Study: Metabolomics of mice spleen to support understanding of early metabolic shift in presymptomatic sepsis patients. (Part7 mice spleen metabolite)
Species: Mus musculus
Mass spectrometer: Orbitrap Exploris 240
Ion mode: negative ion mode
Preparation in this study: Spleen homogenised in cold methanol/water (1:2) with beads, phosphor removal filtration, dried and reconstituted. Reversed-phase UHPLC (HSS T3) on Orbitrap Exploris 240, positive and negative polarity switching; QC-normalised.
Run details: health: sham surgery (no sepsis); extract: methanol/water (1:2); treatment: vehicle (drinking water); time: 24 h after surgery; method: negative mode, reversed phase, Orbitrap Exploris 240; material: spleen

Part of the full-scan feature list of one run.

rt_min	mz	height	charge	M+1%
13.01	477.141	7.9e4	-	-
13.01	524.776	5.2e4	-	-
13.01	536.166	5.2e4	-	-
13.03	384.874	4.5e4	-	-
13.04	766.053	6.2e4	-	-
13.07	223.901	1.2e5	-	-
13.15	102.934	7.7e4	-	-
13.16	197.902	5.7e4	-	-
13.16	154.974	4.5e4	-	-
13.23	304.915	5.6e4	-	-
13.25	223.902	1.3e5	-	-
13.25	278.890	4.8e4	-	-
13.28	312.836	6.2e4	-	-
13.28	201.867	5.3e4	-	-
13.28	142.929	4.5e4	-	-
13.29	365.884	4.5e4	-	-
13.30	219.951	1.4e5	-	-
13.31	342.854	4.8e4	-	-
13.32	175.962	5.5e4	-	-
13.34	619.767	4.6e4	-	-
13.36	219.951	1.2e5	-	-
13.36	672.781	4.8e4	-	-
13.38	102.934	7.9e4	-	-
13.43	304.915	5.0e4	-	-
13.44	256.868	4.6e4	-	-
13.46	223.902	1.3e5	-	-
13.46	308.863	5.0e4	-	-
13.52	673.742	5.7e4	-	-
13.53	160.893	5.3e4	-	-
13.56	349.867	4.9e4	-	-
13.57	175.962	7.2e4	-	-
13.58	149.004	5.1e4	-	-
13.68	223.901	1.4e5	-	-
13.70	187.889	5.3e4	-	-
13.70	182.902	4.6e4	-	-
13.79	489.825	4.8e4	-	-
13.80	349.867	5.5e4	-	-
13.84	270.971	5.5e4	-	-
13.86	219.951	1.2e5	-	-
13.90	191.932	4.4e4	-	-
